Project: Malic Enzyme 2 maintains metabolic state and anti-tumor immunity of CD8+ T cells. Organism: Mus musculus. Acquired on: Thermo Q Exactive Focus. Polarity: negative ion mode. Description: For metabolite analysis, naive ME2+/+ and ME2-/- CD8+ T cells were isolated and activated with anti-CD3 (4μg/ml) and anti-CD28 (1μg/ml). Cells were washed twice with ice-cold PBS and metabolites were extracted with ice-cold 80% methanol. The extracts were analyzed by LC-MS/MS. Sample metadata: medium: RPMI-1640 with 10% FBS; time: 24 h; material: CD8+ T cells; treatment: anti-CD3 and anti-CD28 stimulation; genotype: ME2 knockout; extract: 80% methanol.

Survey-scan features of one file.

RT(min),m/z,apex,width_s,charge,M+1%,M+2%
11.66,109.041,1.8e5,6,-,-,-
11.66,416.962,1.7e5,11,-,-,-
11.68,79.957,7.3e5,16,-,-,-
11.68,85.030,3.3e5,14,-,-,-
11.70,94.981,1.8e6,11,-,-,-
11.70,111.020,9.9e5,4,1,6,-
11.70,161.046,4.1e5,19,-,-,-
11.70,105.019,4.0e5,8,-,-,-
11.70,116.035,2.3e5,5,-,-,-
11.70,98.025,1.3e5,7,-,-,-
11.71,176.984,3.5e5,9,-,-,-
11.73,287.053,2.1e6,5,1,10,-
11.73,113.025,1.1e6,13,-,-,-
11.73,198.075,3.5e5,12,-,-,-
11.73,124.011,1.7e5,6,-,-,-
11.73,243.063,1.5e5,5,-,-,-
11.74,181.029,1.8e5,5,-,-,-
11.76,114.936,1.1e6,7,-,-,-
11.76,134.895,6.1e5,4,-,-,-
11.76,181.966,4.7e5,28,-,-,-
11.76,136.892,1.9e5,5,-,-,-
11.76,183.963,1.3e5,17,-,-,-
11.77,116.929,5.4e5,12,-,-,-
11.79,127.001,1.5e6,12,-,-,-
11.79,71.014,1.2e6,13,-,-,-
11.79,249.110,2.0e5,5,-,-,-
11.80,113.025,1.3e6,5,-,-,-
11.80,101.025,1.1e6,16,-,-,-
11.80,126.905,1.9e5,6,-,-,-
11.82,73.030,5.7e5,32,-,-,-
11.82,165.020,3.0e5,10,-,-,-
11.82,74.025,2.8e5,8,-,-,-
11.83,106.041,6.2e5,5,-,-,-
11.85,113.025,1.5e6,5,-,-,-
11.85,327.027,1.7e5,11,-,-,-
11.86,101.025,1.2e6,4,-,-,-
11.86,121.030,9.0e5,17,-,-,-
11.86,112.986,8.6e5,98,-,-,-
11.86,176.984,3.7e5,15,-,-,-
11.88,71.014,1.6e6,5,-,-,-
11.88,72.993,3.9e5,24,-,-,-
11.88,179.038,1.4e5,56,-,-,-
11.89,119.035,1.2e6,16,-,-,-
11.91,153.017,2.8e5,12,-,-,-
11.91,227.068,1.6e5,8,-,-,-
11.92,127.001,1.4e6,14,-,-,-
11.92,146.961,1.3e5,22,-,-,-
11.92,244.068,1.3e5,15,-,-,-
11.95,135.030,1.9e6,6,1,5,-
11.95,306.041,1.2e6,5,1,8,3
11.95,223.020,4.6e5,95,-,-,-
11.95,328.023,2.2e5,5,-,-,-
11.95,126.905,2.2e5,5,-,-,-
11.95,179.038,1.6e5,7,-,-,-
11.97,101.025,1.6e6,8,-,-,-
11.97,143.035,5.9e5,17,-,-,-
11.98,453.104,2.2e5,6,2,57,-
11.98,279.922,1.9e5,7,-,-,-
11.98,181.075,1.4e5,6,-,-,-
12.00,167.021,1.5e6,6,1,6,-
12.00,161.046,1.2e6,15,-,-,-
12.00,153.017,4.0e5,6,1,8,-
12.01,92.928,1.9e6,5,-,-,-
12.01,217.049,1.6e6,4,1,7,37
12.01,119.947,6.0e5,4,-,-,-
12.01,116.973,6.0e5,4,-,-,-
12.01,192.959,3.8e5,4,-,-,-
12.01,96.970,2.1e5,6,-,-,-
12.01,118.970,1.8e5,4,-,-,-
12.04,94.981,2.1e6,15,-,-,-
12.04,114.056,2.1e6,23,-,-,-
12.04,85.030,9.7e5,15,-,-,-
12.04,176.984,2.8e5,13,-,-,-
12.04,203.054,1.4e5,22,-,-,-
12.06,180.088,6.4e5,5,-,-,-
12.06,187.098,5.0e5,5,-,-,-
12.06,95.014,2.8e5,32,-,-,-
12.07,306.049,2.1e5,16,-,-,-
12.07,229.003,1.5e5,26,-,-,-
12.07,241.012,1.5e5,8,-,-,-
12.10,119.035,2.0e6,7,1,5,-
12.10,143.035,8.9e5,6,-,-,-
12.10,117.019,8.3e5,5,-,-,-
12.10,130.088,4.2e5,176,-,-,-
12.10,125.025,1.7e5,16,-,-,-
12.12,101.025,2.0e6,7,1,5,-
12.12,120.067,1.6e6,8,-,-,-
12.12,305.045,1.6e6,30,-,-,-
12.12,119.017,1.5e6,17,-,-,-
12.12,127.001,1.2e6,19,1,4,-
12.12,87.009,4.7e5,47,-,-,-
12.12,225.062,4.3e5,25,1,10,-
12.12,149.046,4.2e5,26,-,-,-
12.12,131.035,3.7e5,41,-,-,-
12.12,261.060,2.0e5,33,1,17,-
12.12,181.061,1.8e5,32,-,-,-
12.13,180.088,1.7e6,5,1,6,-
12.13,85.030,1.1e6,4,-,-,-
12.13,180.060,8.9e5,12,1,4,-
12.13,153.017,4.6e5,12,-,-,-
12.13,179.038,1.5e5,13,-,-,-
12.15,119.035,2.0e6,8,-,-,-
12.15,161.046,1.6e6,21,1,7,-
12.15,70.030,2.8e5,7,-,-,-
12.15,201.038,2.5e5,23,-,-,-
12.15,145.014,2.3e5,28,-,-,-
12.15,308.116,2.1e5,10,-,-,-
12.16,106.041,1.1e6,5,-,-,-
12.16,239.078,1.1e6,34,1,10,-
12.16,121.030,8.0e5,14,-,-,-
12.16,211.002,3.4e5,6,-,-,-
12.16,321.081,2.2e5,29,-,-,-
12.16,91.030,1.7e5,13,-,-,-
12.18,242.052,1.2e6,46,-,-,-
12.18,359.120,9.3e5,22,1,19,3
12.20,94.981,2.2e6,9,-,-,-
12.20,101.025,1.9e6,5,-,-,-
12.20,85.030,1.0e6,15,1,6,-
12.21,115.040,5.2e5,14,-,-,-
12.21,83.014,1.9e5,31,-,-,-
12.24,272.046,1.9e5,13,-,-,-
12.24,381.102,1.5e5,26,-,-,-
12.26,367.106,1.1e6,23,-,-,-
12.26,196.059,8.5e5,12,-,-,-
12.26,294.120,3.7e5,10,1,17,-
12.26,132.057,2.4e5,15,-,-,-
12.26,109.041,2.1e5,11,-,-,-
12.26,145.052,1.5e5,9,-,-,-
12.27,182.044,1.4e5,12,-,-,-
12.29,114.936,1.1e6,36,-,-,-
12.29,295.067,2.0e5,16,-,-,-
12.29,136.986,1.6e5,13,-,-,-
12.29,279.922,1.4e5,9,-,-,-
12.30,366.110,3.1e5,22,1,14,55
12.32,73.030,1.2e6,21,-,-,-
12.32,121.030,9.3e5,6,-,-,-
12.32,116.007,1.8e5,13,-,-,-
12.32,197.007,1.7e5,14,-,-,-
12.33,72.017,1.5e5,26,-,-,-
12.38,145.062,7.8e5,8,1,5,-
12.38,260.063,2.6e5,8,-,-,-
12.38,298.103,2.6e5,8,-,-,-
12.38,238.081,2.1e5,8,-,-,-
12.41,115.040,4.3e5,16,-,-,-
12.44,121.030,9.6e5,9,-,-,-
12.44,165.020,6.9e5,8,1,11,-
12.45,73.030,1.5e6,31,-,-,-
12.47,106.041,6.3e5,6,-,-,-
12.47,179.038,1.8e5,17,-,-,-
12.48,304.061,2.6e5,8,-,-,-
12.50,205.160,2.8e5,72,-,-,-
12.50,221.005,1.5e5,15,-,-,-
12.52,246.982,3.6e5,76,-,-,-
12.54,245.044,1.4e6,7,1,8,-
12.54,114.936,9.8e5,14,-,-,-
12.54,121.030,7.8e5,27,-,-,-
12.54,154.948,2.4e5,59,-,-,-
12.54,310.935,1.8e5,40,-,-,-
12.56,172.958,5.5e5,20,-,-,-
12.56,196.995,3.7e5,20,-,-,-
12.56,188.940,2.5e5,47,-,-,-
12.56,95.980,2.0e5,80,-,-,-
12.61,119.017,1.8e6,44,-,-,-
12.61,76.970,7.8e5,112,-,-,-
12.61,121.030,6.6e5,6,-,-,-
12.61,309.040,5.8e5,10,1,11,-
12.61,295.152,1.8e5,11,-,-,-
12.61,202.027,1.7e5,30,-,-,-
12.61,331.022,1.3e5,10,-,-,-
12.63,129.020,1.7e5,9,-,-,-
12.63,358.147,1.5e5,13,-,-,-
12.63,240.965,1.5e5,57,-,-,-
12.66,99.006,6.4e5,18,-,-,-
12.66,126.905,2.1e5,6,-,-,-
12.66,204.914,1.4e5,40,-,-,-
12.68,228.932,6.5e5,43,-,-,-
12.68,176.984,5.8e5,30,-,-,-
12.68,204.971,5.4e5,49,-,-,-
12.71,294.904,2.3e5,39,-,-,-
12.71,119.947,2.1e5,47,-,-,-
12.71,262.908,1.8e5,38,-,-,-
12.71,96.978,1.4e5,88,-,-,-
12.73,400.869,2.5e5,34,-,-,-
12.73,206.950,1.5e5,41,-,-,-
12.75,106.041,1.5e6,6,-,-,-
12.75,181.010,2.3e5,59,-,-,-
12.75,109.041,2.2e5,6,-,-,-
12.75,132.057,1.8e5,24,-,-,-
12.75,91.030,1.4e5,8,-,-,-
12.78,127.002,8.0e5,9,-,-,-
12.78,222.915,2.0e5,45,-,-,-
12.80,117.020,1.6e6,10,-,-,-
12.80,146.966,1.4e6,35,-,-,-
12.80,270.943,3.2e5,43,-,-,-
12.80,328.880,2.0e5,37,-,-,-
12.80,143.992,1.8e5,48,-,-,-
12.80,286.974,1.7e5,43,-,-,-
12.82,162.960,4.2e5,50,-,-,-
12.82,268.925,2.0e5,44,-,-,-
12.82,244.906,1.4e5,42,-,-,-
12.85,134.973,1.8e5,55,-,-,-
12.85,159.010,1.7e5,46,-,-,-
12.87,334.897,3.1e5,37,-,-,-
12.87,194.906,2.3e5,54,-,-,-
12.90,106.041,1.5e6,9,-,-,-
12.90,145.014,1.1e6,6,-,-,-
12.90,101.025,9.2e5,16,1,6,-
12.90,172.958,6.1e5,24,-,-,-
12.90,109.041,2.3e5,9,-,-,-
12.90,179.038,1.9e5,37,-,-,-
12.90,394.852,1.6e5,34,-,-,-
12.90,91.030,1.6e5,10,-,-,-
12.92,145.062,5.3e5,10,-,-,-
12.92,116.929,2.8e5,56,-,-,-
12.94,119.017,1.9e6,17,-,-,-
12.94,166.996,2.6e5,11,-,-,-
12.94,280.957,1.7e5,45,-,-,-
12.97,202.027,1.8e5,17,-,-,-
12.99,174.993,1.7e6,37,-,-,-
13.01,130.051,1.3e6,27,-,-,-
13.01,108.013,6.6e5,33,-,-,-
13.01,196.995,3.8e5,70,-,-,-
13.04,176.984,4.9e5,22,-,-,-
13.06,215.029,2.3e5,42,-,-,-
13.08,218.989,1.7e5,8,-,-,-
13.08,212.972,1.6e5,8,-,-,-
13.11,146.966,1.3e6,20,-,-,-
13.11,73.030,7.4e5,6,-,-,-
13.11,197.007,3.9e5,8,-,-,-
13.11,136.986,2.5e5,8,-,-,-
13.11,199.982,1.4e5,10,-,-,-
13.15,167.998,4.3e5,13,-,-,-
13.17,128.036,6.1e5,10,-,-,-
13.17,172.958,5.0e5,49,-,-,-
13.20,302.046,2.1e5,12,-,-,-
13.20,173.003,1.4e5,16,-,-,-
13.22,106.041,2.2e6,8,-,-,-
13.22,132.057,3.2e5,8,-,-,-
13.22,109.041,2.8e5,9,-,-,-
13.22,91.030,2.4e5,10,-,-,-
13.22,145.052,1.6e5,5,-,-,-
13.25,145.062,8.2e5,19,-,-,-
13.25,313.985,1.7e5,16,-,-,-
13.25,253.006,1.4e5,22,-,-,-
13.27,99.009,5.7e5,10,-,-,-
13.27,273.993,2.8e5,20,-,-,-
13.29,250.031,6.5e5,21,-,-,-
13.29,201.997,1.9e5,6,-,-,-
13.29,221.005,1.7e5,6,-,-,-
13.29,330.019,1.4e5,8,-,-,-
13.29,286.055,1.4e5,8,-,-,-
13.33,108.013,9.5e5,9,-,-,-
13.33,74.025,6.6e5,23,-,-,-
13.33,244.014,6.1e5,19,1,8,-
13.33,359.046,4.9e5,14,1,13,-
13.33,337.064,4.3e5,14,-,-,-
13.33,203.023,3.0e5,21,-,-,-
13.33,299.030,1.5e5,8,-,-,-
13.35,168.028,2.2e6,19,1,6,-
13.35,128.036,1.6e6,22,1,6,-
13.35,88.041,1.5e6,16,-,-,-
13.35,315.082,5.0e5,14,1,15,-
13.35,228.049,2.5e5,18,-,-,-
13.35,208.021,2.3e5,20,-,-,-
13.35,290.024,1.6e5,19,-,-,-
13.37,102.056,1.0e6,23,-,-,-
13.37,145.062,9.9e5,8,-,-,-
13.37,171.139,8.1e5,50,-,-,-
13.37,231.024,5.6e5,14,-,-,-
13.37,497.095,4.6e5,11,1,14,-
13.37,353.029,1.9e5,13,-,-,-
13.39,519.077,3.4e5,16,1,18,-
13.39,202.004,1.8e5,20,-,-,-
13.39,133.018,1.5e5,13,-,-,-
13.39,541.059,1.4e5,11,-,-,-
13.41,350.041,8.1e5,19,1,12,-
13.41,323.048,2.7e5,17,-,-,-
13.41,288.066,2.6e5,13,1,18,-
13.41,217.009,2.2e5,7,-,-,-
13.41,679.107,2.2e5,14,-,-,-
13.41,372.023,2.1e5,32,-,-,-
13.41,413.037,1.4e5,20,-,-,-
13.43,272.089,1.0e6,15,1,13,-
13.43,74.025,8.5e5,7,-,-,-
13.43,301.066,4.6e5,14,-,-,-
13.43,344.033,3.3e5,14,-,-,-
13.43,307.075,3.2e5,13,-,-,-
13.43,635.144,3.2e5,11,1,20,-
13.43,203.023,2.6e5,6,-,-,-
13.43,345.030,2.6e5,18,-,-,-
13.43,344.024,2.3e5,23,-,-,-
13.43,657.126,2.2e5,14,1,37,-
13.43,513.059,1.8e5,14,-,-,-
13.43,338.067,1.4e5,18,-,-,-
13.45,254.079,2.0e5,15,-,-,-
13.45,339.013,1.4e5,18,-,-,-
13.48,114.936,1.4e6,57,-,-,-
13.48,121.030,9.1e5,31,-,-,-
13.48,212.054,5.1e5,16,-,-,-
13.48,170.044,3.5e5,10,-,-,-
13.48,404.045,3.2e5,18,1,14,-
13.48,202.027,2.7e5,25,-,-,-
13.48,246.030,2.1e5,11,-,-,-
13.48,288.041,1.6e5,14,-,-,-
13.48,309.076,1.5e5,18,-,-,-
13.50,145.062,1.5e6,10,-,-,-
13.50,116.935,6.4e5,70,-,-,-
13.50,217.008,3.4e5,14,-,-,-
13.50,287.050,3.3e5,10,-,-,-
13.50,483.079,3.3e5,14,-,-,-
13.50,217.008,3.0e5,15,-,-,-
13.50,331.014,1.8e5,12,-,-,-
13.50,123.902,1.6e5,24,-,-,-
13.52,133.034,4.6e5,18,-,-,-
13.52,214.034,2.5e5,19,-,-,-
13.52,505.061,2.2e5,13,-,-,-
13.54,236.016,4.6e5,27,-,-,-
13.54,114.020,2.0e5,23,-,-,-
13.54,188.057,2.0e5,8,-,-,-
13.56,154.012,3.4e5,22,-,-,-
13.56,203.029,2.1e5,13,-,-,-
13.56,279.922,2.0e5,42,-,-,-
13.56,187.988,1.9e5,22,-,-,-
13.61,132.982,5.3e5,69,-,-,-
13.61,200.054,2.4e5,16,-,-,-
13.63,146.083,3.1e5,7,-,-,-
13.63,99.009,2.8e5,8,-,-,-
13.63,220.119,2.7e5,7,-,-,-
13.63,252.970,2.0e5,94,-,-,-
13.63,259.977,1.7e5,26,-,-,-
13.65,216.996,1.6e5,30,-,-,-
13.67,280.957,1.6e5,18,-,-,-
13.69,147.030,1.0e6,4,1,7,-
13.69,256.996,3.7e5,28,-,-,-
13.69,174.041,3.1e5,8,-,-,-
13.69,378.135,2.5e5,9,-,-,-
13.69,162.960,1.6e5,22,-,-,-
13.71,129.020,3.7e5,14,-,-,-
13.71,322.968,1.8e5,21,-,-,-
13.71,374.993,1.7e5,24,-,-,-
13.71,324.051,1.5e5,7,-,-,-
13.71,210.960,1.3e5,24,-,-,-
13.74,202.988,1.8e6,11,-,-,-
13.74,106.041,1.2e6,7,-,-,-
13.74,202.027,3.8e5,59,-,-,-
13.74,236.993,1.9e5,85,-,-,-
13.74,165.020,1.9e5,25,-,-,-
13.74,164.039,1.8e5,9,-,-,-
13.74,91.030,1.6e5,9,-,-,-
13.74,222.915,1.5e5,14,-,-,-
13.76,195.051,2.5e5,12,-,-,-
13.78,104.035,5.7e5,7,-,-,-
13.78,127.051,5.1e5,8,-,-,-
13.78,784.151,2.5e5,5,-,-,-
13.78,228.932,2.0e5,20,-,-,-
13.78,217.999,1.5e5,8,-,-,-
13.80,232.014,1.7e6,8,1,7,-
13.80,103.004,8.4e5,12,-,-,-
13.80,118.051,7.6e5,9,-,-,-
13.80,156.028,7.4e5,10,-,-,-
13.80,190.004,6.4e5,8,-,-,-
13.80,216.037,3.5e5,8,-,-,-
13.80,201.020,3.0e5,22,-,-,-
13.80,202.029,2.8e5,20,-,-,-
13.80,171.039,2.5e5,5,-,-,-
13.80,247.025,1.6e5,7,-,-,-
13.80,216.997,1.5e5,23,-,-,-
13.80,272.007,1.5e5,8,-,-,-
13.80,166.984,1.5e5,63,-,-,-
13.80,322.064,1.4e5,12,-,-,-
13.82,273.009,2.0e5,12,-,-,-
13.82,382.076,2.0e5,8,-,-,-
13.82,249.055,1.8e5,5,-,-,-
13.85,132.982,6.2e5,16,-,-,-
13.85,230.040,4.7e5,10,-,-,-
13.85,664.119,4.6e5,5,-,-,-
13.85,249.047,3.5e5,10,-,-,-
13.85,326.043,2.9e5,10,-,-,-
13.85,286.051,2.9e5,18,-,-,-
13.85,90.971,2.1e5,20,-,-,-
13.85,260.072,1.8e5,10,-,-,-
13.85,216.024,1.3e5,5,-,-,-
13.87,167.044,7.6e5,12,-,-,-
13.87,331.072,3.2e5,23,-,-,-
13.87,264.947,2.7e5,65,-,-,-
13.87,299.098,2.2e5,12,-,-,-
13.87,239.035,1.8e5,5,-,-,-
13.87,335.095,1.7e5,5,-,-,-
13.89,227.065,1.2e6,12,-,-,-
13.89,336.079,7.7e5,6,1,15,-
13.89,352.998,6.6e5,5,-,-,-
13.89,171.103,6.3e5,125,-,-,-
13.89,341.110,6.0e5,12,-,-,-
13.89,313.113,5.2e5,5,-,-,-
13.89,217.992,4.8e5,6,-,-,-
13.89,243.030,4.7e5,14,-,-,-
13.89,203.023,4.7e5,62,-,-,-
13.89,231.024,3.6e5,8,-,-,-
13.89,109.041,2.7e5,10,-,-,-
13.89,238.892,2.4e5,12,-,-,-
